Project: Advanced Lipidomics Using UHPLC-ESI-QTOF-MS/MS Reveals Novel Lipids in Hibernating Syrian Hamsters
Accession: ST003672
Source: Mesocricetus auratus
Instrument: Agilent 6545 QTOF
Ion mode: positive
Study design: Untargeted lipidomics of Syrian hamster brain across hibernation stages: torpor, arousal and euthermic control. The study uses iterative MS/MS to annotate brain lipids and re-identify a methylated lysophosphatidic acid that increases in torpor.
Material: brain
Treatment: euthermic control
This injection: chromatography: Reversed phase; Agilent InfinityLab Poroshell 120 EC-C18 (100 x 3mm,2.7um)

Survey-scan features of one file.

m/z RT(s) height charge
638.608 712 8.6e3 1
644.561 712 6.9e3 -
774.638 713 8.9e4 1
778.572 713 5.6e4 1
1201.367 713 2.1e4 1
866.658 713 1.1e4 1
1160.341 713 1.1e4 1
930.661 713 1.0e4 1
577.519 713 9.0e3 -
873.267 714 5.8e4 1
832.240 714 2.6e4 -
617.511 714 1.6e4 -
612.556 714 1.6e4 1
640.588 714 1.4e4 1
800.554 714 1.4e4 1
627.534 714 9.8e3 1
835.238 714 7.3e3 -
652.636 715 4.1e5 1
662.572 715 1.8e5 1
667.527 715 7.4e4 1
594.582 715 6.8e4 1
576.571 715 3.8e4 1
782.606 715 3.1e4 1
1410.409 715 2.6e4 1
616.564 715 2.5e4 1
1409.407 715 1.9e4 -
683.501 715 1.4e4 -
703.598 715 1.1e4 1
804.587 715 9.8e3 1
341.305 715 6.7e3 -
832.666 716 8.1e5 1
868.737 716 7.8e5 1
810.684 716 6.4e5 1
792.671 716 9.7e4 1
806.648 716 4.5e4 1
678.651 716 3.9e4 1
784.665 716 3.7e4 1
668.619 716 2.1e4 1
843.722 716 2.0e4 -
914.666 716 1.2e4 -
581.562 716 1.0e4 1
648.628 716 6.9e3 1
766.655 716 6.1e3 1
813.686 717 5.5e5 1
835.668 717 8.8e4 -
787.669 717 3.4e4 1
917.666 717 7.4e3 -
522.597 717 5.4e3 1
624.609 717 5.3e3 1
850.675 718 2.2e5 1
828.693 718 2.0e5 1
790.632 718 4.8e4 1
141.139 718 1.1e4 -
640.621 718 1.1e4 1
666.639 718 1.0e4 -
695.676 718 7.0e3 -
824.660 719 2.1e5 1
802.678 719 2.0e5 1
816.649 719 1.8e5 1
874.702 719 6.3e4 1
704.666 719 5.9e4 1
886.745 719 5.8e4 1
860.730 719 5.5e4 1
840.691 719 2.4e4 1
1275.386 719 1.8e4 1
822.681 719 1.7e4 1
898.745 719 1.7e4 1
774.601 719 1.6e4 1
800.618 719 1.5e4 1
767.600 719 1.4e4 1
866.652 719 1.1e4 -
744.590 719 1.0e4 1
762.644 719 9.8e3 1
839.634 719 6.3e3 -
932.676 719 5.5e3 -
906.661 719 5.1e3 -
836.662 720 2.6e5 1
796.667 720 7.8e4 1
872.732 720 6.5e4 1
842.664 720 5.3e4 1
862.674 720 4.4e4 1
900.716 720 1.8e4 1
793.617 720 1.4e4 1
1484.426 720 1.2e4 1
770.608 720 1.1e4 -
918.666 720 6.8e3 1
808.622 721 1.7e4 1
830.603 721 6.1e3 1
864.646 721 5.2e3 -
721.508 722 2.9e5 1
834.681 722 2.4e5 1
812.698 722 1.6e5 -
870.751 722 1.4e5 1
808.664 722 4.2e4 1
786.682 722 2.5e4 1
844.734 722 2.3e4 1
654.650 722 1.2e4 -
127.123 722 1.2e4 -
696.650 722 8.9e3 -
680.665 722 6.6e3 -
663.454 723 8.9e4 1
846.679 723 1.9e4 1
824.695 723 1.2e4 1
882.750 723 7.9e3 1
865.722 723 6.4e3 1
815.700 724 8.2e4 1
947.286 724 5.1e4 1
837.682 724 2.0e4 -
692.666 724 1.8e4 1
820.664 724 1.7e4 1
906.259 724 1.7e4 1
1350.405 724 1.6e4 1
764.573 724 8.1e3 -
667.646 724 7.7e3 -
537.395 724 5.7e3 1
799.675 724 5.3e3 -
685.435 724 5.2e3 1
515.413 725 9.1e3 -
789.683 725 8.1e3 1
672.592 725 6.4e3 1
838.677 726 4.0e4 -
651.651 726 1.6e4 1
827.699 726 5.4e3 -
593.597 726 5.3e3 1
850.676 727 5.2e5 1
758.606 727 1.7e5 1
828.693 727 1.6e5 1
886.746 727 1.5e5 1
810.683 727 1.3e5 1
780.588 727 4.7e4 1
866.648 727 3.4e4 1
876.690 727 2.4e4 1
817.663 727 2.4e4 -
802.569 727 1.7e4 1
833.699 727 1.1e4 -
932.677 727 1.0e4 1
854.706 727 8.2e3 1
912.760 727 7.9e3 -
874.744 727 6.3e3 -
801.681 727 5.8e3 -
784.622 728 7.7e4 1
573.466 728 3.7e4 1
806.603 728 2.1e4 1
532.439 729 1.4e4 -
1425.422 729 1.0e4 -
619.527 729 6.9e3 -
800.654 729 5.7e3 -
647.459 730 9.4e4 1
554.550 730 3.5e4 1
645.543 730 1.8e4 1
661.517 730 8.9e3 1
822.679 730 7.0e3 -
834.680 731 9.1e4 1
812.697 731 4.1e4 1
870.750 731 2.0e4 1
794.687 731 7.7e3 1
860.698 731 5.2e3 -
706.684 732 4.8e5 1
648.629 732 7.1e4 1
670.611 732 5.2e4 1
1021.305 732 3.3e4 1
630.618 732 3.1e4 1
680.666 732 2.4e4 1
686.584 732 9.3e3 1
980.277 732 9.1e3 1
609.593 733 1.1e4 1
852.690 734 4.4e4 1
830.707 734 2.5e4 1
802.668 734 9.5e3 1
821.647 734 7.4e3 1
864.690 735 1.0e4 1
795.632 735 9.7e3 1
798.638 735 5.2e3 1
790.676 735 5.2e3 1
878.816 736 8.9e3 1
815.705 737 1.5e4 1
836.695 738 3.9e4 1
814.713 738 1.8e4 -
844.679 738 1.6e4 1
870.694 738 1.0e4 1
628.374 738 9.9e3 1
872.765 738 9.4e3 1
1095.323 739 2.5e4 1
708.697 739 1.6e4 1
1055.296 739 8.1e3 1
720.697 740 7.5e3 1
1054.296 740 7.2e3 -
694.682 741 9.4e3 1
786.637 743 1.2e4 1
812.653 743 7.1e3 1
1169.341 747 2.5e4 1
1128.314 747 7.4e3 1
906.848 748 1.3e4 1
582.581 749 1.3e4 1
708.698 750 1.3e4 1
637.624 750 7.0e3 1
937.739 751 7.2e3 1
773.644 753 2.4e4 1
732.617 753 5.3e3 1
1243.360 755 2.3e4 1
